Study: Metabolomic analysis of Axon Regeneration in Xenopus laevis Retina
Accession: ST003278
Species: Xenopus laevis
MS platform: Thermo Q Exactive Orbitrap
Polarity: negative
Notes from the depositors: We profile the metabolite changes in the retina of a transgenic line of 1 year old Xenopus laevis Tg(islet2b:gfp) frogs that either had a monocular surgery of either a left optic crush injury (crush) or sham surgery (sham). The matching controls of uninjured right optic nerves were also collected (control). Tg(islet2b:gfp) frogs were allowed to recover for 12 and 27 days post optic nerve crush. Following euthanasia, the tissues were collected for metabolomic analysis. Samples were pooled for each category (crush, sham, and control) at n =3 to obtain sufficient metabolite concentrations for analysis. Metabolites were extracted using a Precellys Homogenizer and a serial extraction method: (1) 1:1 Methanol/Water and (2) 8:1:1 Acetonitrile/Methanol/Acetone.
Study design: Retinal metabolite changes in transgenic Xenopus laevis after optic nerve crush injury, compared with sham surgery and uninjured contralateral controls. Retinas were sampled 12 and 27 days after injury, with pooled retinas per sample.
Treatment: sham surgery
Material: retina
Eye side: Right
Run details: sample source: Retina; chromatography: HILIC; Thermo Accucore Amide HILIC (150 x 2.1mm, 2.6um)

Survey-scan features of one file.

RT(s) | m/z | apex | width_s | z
774 | 184.886 | 1.7e4 | 5 | -
774 | 185.865 | 1.7e4 | 5 | -
774 | 194.915 | 1.6e4 | 10 | -
774 | 102.956 | 1.3e4 | 6 | -
774 | 186.883 | 9.6e3 | 16 | -
774 | 182.896 | 9.4e3 | 10 | -
774 | 209.833 | 9.3e3 | 17 | -
774 | 136.861 | 9.0e3 | 7 | -
774 | 119.034 | 8.2e3 | 14 | -
774 | 174.955 | 8.1e3 | 6 | -
774 | 218.960 | 7.6e3 | 22 | -
774 | 92.927 | 7.5e3 | 8 | -
774 | 128.877 | 6.6e3 | 14 | -
779 | 164.835 | 3.0e5 | 3 | 1
779 | 172.087 | 3.0e5 | 5 | 1
779 | 187.860 | 2.5e5 | 3 | -
779 | 189.858 | 1.5e5 | 3 | -
779 | 132.867 | 1.3e5 | 6 | -
779 | 208.064 | 8.7e4 | 6 | 1
779 | 170.870 | 5.0e4 | 3 | -
779 | 172.867 | 3.0e4 | 9 | -
779 | 180.899 | 2.8e4 | 7 | -
779 | 205.839 | 2.6e4 | 21 | -
779 | 218.093 | 2.5e4 | 6 | 1
779 | 163.839 | 2.2e4 | 3 | -
779 | 180.972 | 2.0e4 | 5 | -
779 | 255.822 | 1.9e4 | 4 | -
779 | 128.959 | 1.6e4 | 6 | -
779 | 257.819 | 1.5e4 | 6 | -
779 | 127.000 | 1.5e4 | 12 | -
779 | 159.878 | 1.4e4 | 12 | -
779 | 146.938 | 1.1e4 | 14 | -
779 | 126.880 | 1.1e4 | 9 | -
779 | 198.808 | 1.1e4 | 6 | -
779 | 161.875 | 7.9e3 | 10 | -
779 | 135.970 | 7.4e3 | 6 | -
779 | 136.909 | 7.3e3 | 10 | -
779 | 119.946 | 6.2e3 | 13 | -
779 | 123.901 | 5.9e3 | 10 | -
779 | 248.887 | 5.8e3 | 25 | -
780 | 132.867 | 9.9e4 | 5 | -
780 | 256.050 | 5.1e4 | 5 | 1
780 | 248.961 | 1.2e4 | 9 | -
780 | 136.861 | 9.9e3 | 5 | -
780 | 129.975 | 8.8e3 | 13 | -
780 | 186.883 | 8.6e3 | 8 | -
780 | 381.160 | 7.5e3 | 6 | -
780 | 236.087 | 5.9e3 | 6 | -
780 | 259.816 | 5.8e3 | 6 | -
780 | 214.135 | 5.7e3 | 14 | -
780 | 200.119 | 5.7e3 | 14 | -
783 | 82.953 | 3.0e4 | 3 | -
785 | 134.864 | 2.7e4 | 4 | -
788 | 105.018 | 3.6e4 | 4 | -
788 | 186.883 | 7.7e3 | 9 | -
789 | 164.835 | 1.7e5 | 6 | -
789 | 187.860 | 1.7e5 | 5 | -
789 | 82.953 | 1.2e5 | 3 | -
789 | 189.858 | 1.0e5 | 5 | -
789 | 132.867 | 8.0e4 | 5 | -
789 | 235.084 | 5.8e4 | 6 | 1
789 | 134.864 | 5.1e4 | 4 | -
789 | 84.950 | 4.1e4 | 6 | -
789 | 158.846 | 3.3e4 | 5 | -
789 | 134.865 | 3.2e4 | 4 | -
789 | 170.870 | 2.8e4 | 6 | -
789 | 218.093 | 2.8e4 | 6 | -
789 | 204.944 | 2.8e4 | 8 | -
789 | 136.862 | 2.2e4 | 5 | -
789 | 180.972 | 2.0e4 | 3 | -
789 | 172.867 | 1.9e4 | 5 | -
789 | 166.832 | 1.6e4 | 5 | -
789 | 214.880 | 1.4e4 | 9 | -
789 | 257.819 | 1.1e4 | 5 | -
789 | 193.815 | 1.1e4 | 5 | -
789 | 248.961 | 9.5e3 | 5 | -
789 | 127.000 | 9.2e3 | 7 | -
789 | 136.861 | 8.3e3 | 6 | -
789 | 92.927 | 7.6e3 | 5 | -
789 | 94.989 | 6.5e3 | 13 | -
789 | 129.975 | 6.3e3 | 6 | -
790 | 112.984 | 2.0e5 | 6 | 1
791 | 82.953 | 1.3e5 | 3 | -
791 | 105.018 | 1.1e5 | 4 | -
791 | 80.974 | 9.7e4 | 6 | -
791 | 82.971 | 3.8e4 | 5 | -
791 | 92.006 | 3.4e4 | 5 | -
791 | 107.993 | 2.1e4 | 6 | -
791 | 128.959 | 1.9e4 | 6 | -
791 | 102.956 | 1.8e4 | 5 | -
791 | 93.007 | 1.6e4 | 9 | -
791 | 119.034 | 1.1e4 | 8 | -
796 | 187.860 | 1.1e5 | 3 | -
796 | 164.835 | 9.7e4 | 4 | -
796 | 105.018 | 8.3e4 | 4 | -
796 | 82.953 | 8.1e4 | 4 | -
796 | 189.858 | 6.9e4 | 3 | -
796 | 80.974 | 6.2e4 | 4 | -
796 | 132.867 | 4.7e4 | 3 | -
796 | 235.084 | 3.5e4 | 4 | -
796 | 134.864 | 3.0e4 | 4 | -
796 | 92.006 | 2.5e4 | 4 | -
796 | 158.846 | 2.1e4 | 4 | -
796 | 170.870 | 1.9e4 | 4 | -
796 | 107.993 | 1.9e4 | 4 | -
796 | 136.862 | 1.6e4 | 4 | -
796 | 172.867 | 1.5e4 | 8 | -
796 | 166.832 | 1.3e4 | 4 | -
796 | 102.956 | 1.1e4 | 4 | -
796 | 128.959 | 1.1e4 | 4 | -
796 | 93.007 | 9.5e3 | 7 | -
796 | 92.927 | 5.7e3 | 8 | -
801 | 187.860 | 1.6e5 | 3 | -
801 | 164.835 | 1.3e5 | 4 | -
801 | 189.858 | 9.9e4 | 4 | -
801 | 235.084 | 4.8e4 | 4 | -
801 | 134.864 | 4.3e4 | 4 | -
801 | 190.928 | 2.8e4 | 6 | -
801 | 158.846 | 2.3e4 | 4 | -
801 | 170.870 | 2.2e4 | 4 | -
801 | 84.950 | 2.0e4 | 4 | -
801 | 82.971 | 1.8e4 | 4 | -
801 | 204.944 | 1.8e4 | 8 | -
801 | 180.899 | 1.6e4 | 5 | -
801 | 166.832 | 1.2e4 | 4 | -
801 | 128.959 | 1.0e4 | 4 | -
805 | 82.953 | 1.2e5 | 3 | -
805 | 107.993 | 2.4e4 | 5 | -
805 | 193.815 | 1.7e4 | 5 | -
806 | 190.928 | 2.0e4 | 3 | -
806 | 180.972 | 1.6e4 | 3 | -
807 | 208.064 | 1.6e5 | 5 | 1
807 | 256.050 | 1.0e5 | 5 | 1
807 | 134.865 | 7.6e4 | 5 | -
807 | 193.815 | 6.1e4 | 4 | -
807 | 136.862 | 6.0e4 | 5 | -
807 | 158.846 | 5.7e4 | 4 | -
807 | 170.870 | 4.3e4 | 5 | -
807 | 257.819 | 4.0e4 | 4 | -
807 | 255.822 | 3.4e4 | 4 | -
807 | 172.867 | 2.6e4 | 5 | -
807 | 185.865 | 2.0e4 | 3 | -
807 | 209.833 | 1.8e4 | 4 | -
807 | 259.816 | 1.3e4 | 4 | -
807 | 123.901 | 1.2e4 | 4 | -
807 | 94.989 | 1.1e4 | 8 | -
807 | 159.844 | 1.1e4 | 4 | -
807 | 94.924 | 1.0e4 | 4 | -
807 | 189.931 | 8.3e3 | 5 | -
807 | 155.873 | 7.0e3 | 15 | -
807 | 148.007 | 6.3e3 | 5 | -
807 | 216.877 | 5.8e3 | 5 | -
808 | 82.953 | 2.3e5 | 3 | -
808 | 132.867 | 2.2e5 | 5 | -
808 | 80.974 | 1.7e5 | 5 | -
808 | 105.018 | 1.6e5 | 6 | 1
808 | 235.084 | 1.5e5 | 5 | 1
808 | 201.802 | 1.4e5 | 5 | -
808 | 134.864 | 1.3e5 | 5 | -
808 | 84.950 | 6.7e4 | 4 | -
808 | 218.093 | 6.2e4 | 5 | 1
808 | 219.855 | 6.0e4 | 5 | -
808 | 82.971 | 5.9e4 | 5 | -
808 | 207.836 | 5.9e4 | 5 | -
808 | 221.852 | 5.9e4 | 5 | -
808 | 205.839 | 5.4e4 | 5 | -
808 | 92.006 | 5.2e4 | 5 | -
808 | 180.972 | 5.1e4 | 3 | -
808 | 128.959 | 4.7e4 | 4 | -
808 | 204.944 | 4.2e4 | 5 | -
808 | 191.855 | 3.8e4 | 5 | -
808 | 127.000 | 3.6e4 | 4 | -
808 | 180.899 | 3.4e4 | 5 | -
808 | 119.034 | 3.2e4 | 4 | -
808 | 102.956 | 2.8e4 | 5 | -
808 | 248.961 | 2.8e4 | 4 | -
808 | 136.861 | 2.5e4 | 5 | -
808 | 129.975 | 2.4e4 | 4 | -
808 | 214.880 | 2.1e4 | 5 | -
808 | 184.886 | 2.1e4 | 5 | -
808 | 92.927 | 1.8e4 | 4 | -
808 | 186.883 | 1.7e4 | 5 | -
808 | 441.682 | 1.7e4 | 7 | -
808 | 286.081 | 1.7e4 | 5 | -
808 | 194.915 | 1.6e4 | 5 | -
808 | 439.685 | 1.5e4 | 7 | -
808 | 223.849 | 1.5e4 | 5 | -
808 | 381.161 | 1.4e4 | 4 | 1
808 | 194.988 | 1.3e4 | 5 | -
808 | 119.946 | 1.3e4 | 5 | -
808 | 203.799 | 1.2e4 | 5 | -
808 | 126.880 | 1.2e4 | 7 | -
808 | 262.976 | 1.2e4 | 4 | -
808 | 158.990 | 1.2e4 | 6 | -
808 | 159.878 | 1.1e4 | 7 | -
808 | 169.873 | 1.1e4 | 4 | -
808 | 214.135 | 1.1e4 | 5 | -
808 | 316.948 | 1.0e4 | 4 | -
808 | 186.103 | 1.0e4 | 5 | -
808 | 146.965 | 9.9e3 | 4 | -
808 | 179.902 | 9.4e3 | 5 | -
808 | 138.859 | 9.0e3 | 6 | -
808 | 118.930 | 8.9e3 | 7 | -
808 | 203.947 | 8.7e3 | 5 | -
808 | 141.867 | 8.6e3 | 6 | -
808 | 177.844 | 8.5e3 | 6 | -
808 | 146.938 | 8.4e3 | 5 | -
808 | 182.896 | 8.4e3 | 5 | -
808 | 218.960 | 8.3e3 | 7 | -
808 | 437.688 | 7.9e3 | 15 | -
808 | 137.008 | 7.7e3 | 7 | -
808 | 174.955 | 7.5e3 | 5 | -
808 | 421.227 | 7.5e3 | 5 | -
808 | 161.875 | 7.2e3 | 7 | -
808 | 89.023 | 7.1e3 | 5 | -
808 | 330.964 | 6.9e3 | 5 | -
808 | 179.841 | 6.8e3 | 5 | -
808 | 200.119 | 6.7e3 | 5 | -
808 | 196.947 | 6.6e3 | 4 | -
808 | 196.912 | 6.4e3 | 4 | -
808 | 170.944 | 6.2e3 | 5 | -
808 | 173.084 | 6.2e3 | 5 | -
808 | 228.994 | 6.2e3 | 7 | -
808 | 262.903 | 5.8e3 | 4 | -
808 | 264.935 | 5.8e3 | 4 | -
808 | 167.931 | 5.7e3 | 5 | -
814 | 132.867 | 8.3e4 | 4 | -
814 | 160.843 | 2.5e4 | 6 | -
814 | 443.679 | 8.9e3 | 14 | -
817 | 132.867 | 1.2e5 | 4 | -
817 | 208.064 | 9.7e4 | 6 | -
817 | 193.815 | 4.4e4 | 3 | -
817 | 255.822 | 4.2e4 | 4 | -
817 | 257.819 | 3.7e4 | 4 | -
817 | 198.808 | 2.4e4 | 7 | -
817 | 128.959 | 1.4e4 | 7 | -
817 | 259.816 | 1.4e4 | 8 | -
817 | 180.899 | 1.3e4 | 12 | -
817 | 209.833 | 9.2e3 | 10 | -
817 | 119.946 | 8.3e3 | 6 | -
817 | 123.901 | 7.8e3 | 5 | -
817 | 135.970 | 7.0e3 | 6 | -
817 | 148.006 | 6.9e3 | 6 | -
820 | 82.953 | 1.3e5 | 4 | -
820 | 105.018 | 1.1e5 | 3 | -
820 | 92.006 | 3.3e4 | 3 | -
820 | 193.815 | 2.8e4 | 3 | -
820 | 107.993 | 2.3e4 | 4 | -
820 | 93.007 | 1.3e4 | 6 | -
820 | 92.927 | 1.2e4 | 6 | -
820 | 119.034 | 1.2e4 | 10 | -
820 | 94.924 | 8.4e3 | 7 | -
820 | 94.989 | 7.9e3 | 8 | -
825 | 80.974 | 5.1e4 | 5 | -
825 | 82.971 | 1.9e4 | 5 | -
825 | 107.993 | 1.4e4 | 4 | -
826 | 187.860 | 8.5e4 | 3 | -
826 | 189.858 | 5.7e4 | 3 | -
826 | 82.953 | 5.1e4 | 6 | -
826 | 84.950 | 1.5e4 | 6 | -
826 | 198.808 | 1.5e4 | 8 | -
826 | 180.899 | 6.3e3 | 3 | -
831 | 82.953 | 1.7e5 | 4 | -
831 | 80.974 | 1.3e5 | 5 | -
831 | 105.018 | 9.6e4 | 5 | -
831 | 84.950 | 5.3e4 | 4 | -
831 | 82.971 | 4.8e4 | 5 | -
831 | 218.093 | 4.2e4 | 7 | 1
831 | 193.815 | 3.5e4 | 9 | -
831 | 441.682 | 2.4e4 | 7 | -
831 | 439.685 | 2.1e4 | 7 | -
831 | 92.927 | 1.8e4 | 5 | -
831 | 128.959 | 1.8e4 | 5 | -
831 | 443.679 | 1.6e4 | 4 | -
831 | 94.924 | 1.1e4 | 5 | -
831 | 94.989 | 8.8e3 | 5 | -
831 | 467.716 | 6.9e3 | 9 | -
831 | 445.676 | 6.7e3 | 7 | -
831 | 116.003 | 5.7e3 | 7 | -
832 | 208.064 | 1.2e5 | 13 | 1
832 | 256.050 | 5.8e4 | 8 | -
832 | 255.822 | 4.5e4 | 5 | -
832 | 257.819 | 4.2e4 | 7 | -
832 | 258.047 | 1.9e4 | 7 | 1
832 | 259.816 | 1.6e4 | 8 | -
832 | 119.034 | 1.1e4 | 6 | -
832 | 158.990 | 9.1e3 | 12 | -
832 | 381.160 | 8.4e3 | 10 | 1
832 | 186.103 | 6.7e3 | 14 | -
832 | 200.119 | 6.6e3 | 6 | -
832 | 286.081 | 6.4e3 | 10 | 1
832 | 214.135 | 6.4e3 | 6 | -
832 | 148.007 | 5.8e3 | 10 | -
832 | 140.912 | 5.7e3 | 12 | -
833 | 187.860 | 1.4e5 | 6 | -
833 | 132.867 | 1.1e5 | 7 | -
833 | 189.858 | 8.5e4 | 4 | -
833 | 134.864 | 6.8e4 | 6 | -
833 | 235.084 | 5.9e4 | 8 | -
833 | 134.865 | 4.2e4 | 6 | -
833 | 158.846 | 4.0e4 | 5 | -
833 | 205.839 | 3.7e4 | 8 | -
833 | 219.855 | 3.7e4 | 5 | -
833 | 221.852 | 3.6e4 | 5 | -
833 | 207.836 | 3.2e4 | 9 | -
833 | 136.862 | 3.1e4 | 7 | -
833 | 180.972 | 2.7e4 | 5 | -
833 | 161.842 | 2.2e4 | 7 | -
833 | 128.959 | 2.0e4 | 3 | -
833 | 170.870 | 1.9e4 | 6 | -
833 | 127.000 | 1.9e4 | 4 | -
833 | 166.832 | 1.8e4 | 7 | -
833 | 190.928 | 1.4e4 | 7 | -
833 | 248.961 | 1.3e4 | 5 | -
833 | 180.899 | 1.3e4 | 7 | -
833 | 136.861 | 1.2e4 | 8 | -
833 | 159.844 | 1.2e4 | 5 | -
833 | 223.849 | 1.1e4 | 5 | -
833 | 119.946 | 1.1e4 | 9 | -
833 | 209.833 | 1.1e4 | 9 | -
833 | 184.886 | 6.9e3 | 8 | -
833 | 159.878 | 6.3e3 | 4 | -
834 | 112.984 | 1.6e5 | 9 | -
834 | 204.944 | 1.2e4 | 7 | -
834 | 134.894 | 1.0e4 | 5 | -
834 | 185.865 | 8.4e3 | 7 | -
834 | 203.799 | 7.1e3 | 8 | -
834 | 123.901 | 6.7e3 | 7 | -
834 | 135.970 | 5.8e3 | 6 | -
836 | 82.953 | 5.8e4 | 4 | -
836 | 179.902 | 7.3e3 | 13 | -
838 | 91.002 | 1.3e5 | 4 | -
840 | 164.835 | 1.0e5 | 4 | -
840 | 132.867 | 7.0e4 | 4 | -
840 | 134.864 | 4.1e4 | 4 | -
840 | 134.865 | 2.7e4 | 4 | -
840 | 441.682 | 2.1e4 | 4 | -
840 | 82.971 | 1.8e4 | 4 | -
840 | 180.972 | 1.7e4 | 4 | -
840 | 159.844 | 1.1e4 | 4 | -
840 | 127.000 | 1.0e4 | 4 | -
841 | 208.064 | 1.1e5 | 5 | -
841 | 134.894 | 1.7e4 | 4 | -
841 | 381.160 | 9.4e3 | 4 | -
841 | 188.897 | 8.5e3 | 5 | -
841 | 153.868 | 7.9e3 | 4 | -
841 | 190.894 | 7.1e3 | 4 | -
844 | 160.841 | 2.5e5 | 4 | -
844 | 105.018 | 9.3e4 | 3 | -
844 | 80.974 | 8.7e4 | 4 | -
844 | 82.953 | 8.1e4 | 7 | -
844 | 164.835 | 7.3e4 | 4 | -
844 | 82.971 | 3.3e4 | 4 | -
844 | 219.855 | 2.5e4 | 4 | -
844 | 92.006 | 2.5e4 | 4 | -
844 | 205.839 | 2.4e4 | 4 | -
844 | 221.852 | 2.3e4 | 4 | -
844 | 107.993 | 1.6e4 | 4 | -
844 | 158.846 | 1.4e4 | 4 | -
844 | 119.034 | 1.3e4 | 6 | -
844 | 128.959 | 1.3e4 | 4 | -
844 | 91.003 | 1.2e4 | 8 | -
844 | 92.927 | 1.1e4 | 5 | -
844 | 441.682 | 9.8e3 | 4 | -
844 | 93.007 | 9.1e3 | 5 | -
844 | 439.685 | 9.1e3 | 4 | -
844 | 94.989 | 8.5e3 | 7 | -
844 | 127.000 | 7.8e3 | 4 | -
844 | 166.832 | 7.2e3 | 4 | -
844 | 170.870 | 6.9e3 | 4 | -
851 | 162.838 | 3.1e5 | 4 | 1
851 | 112.984 | 1.8e5 | 9 | -
851 | 80.974 | 8.9e4 | 3 | -
851 | 82.953 | 7.9e4 | 4 | -
851 | 132.867 | 7.7e4 | 4 | -
851 | 105.018 | 6.8e4 | 4 | -
851 | 187.861 | 6.7e4 | 4 | -
851 | 235.084 | 5.7e4 | 4 | 1
851 | 134.864 | 4.7e4 | 4 | -
851 | 189.858 | 4.3e4 | 4 | -
851 | 134.865 | 2.9e4 | 4 | -
851 | 255.822 | 2.9e4 | 4 | -
851 | 257.819 | 2.7e4 | 4 | -
851 | 219.855 | 2.6e4 | 4 | -
851 | 136.862 | 2.4e4 | 4 | -
851 | 221.852 | 2.3e4 | 4 | -
851 | 92.006 | 2.2e4 | 4 | -
851 | 158.846 | 2.1e4 | 4 | -
851 | 180.973 | 1.8e4 | 4 | -
851 | 161.842 | 1.4e4 | 4 | -
851 | 128.959 | 1.4e4 | 4 | -
851 | 159.844 | 1.2e4 | 4 | -
851 | 92.927 | 1.0e4 | 4 | -
851 | 166.833 | 9.5e3 | 4 | -
851 | 248.961 | 9.0e3 | 4 | -
851 | 170.870 | 8.2e3 | 4 | -
851 | 93.007 | 8.2e3 | 4 | -
851 | 119.034 | 8.1e3 | 4 | -
851 | 123.901 | 7.6e3 | 4 | -
851 | 127.000 | 7.3e3 | 4 | -
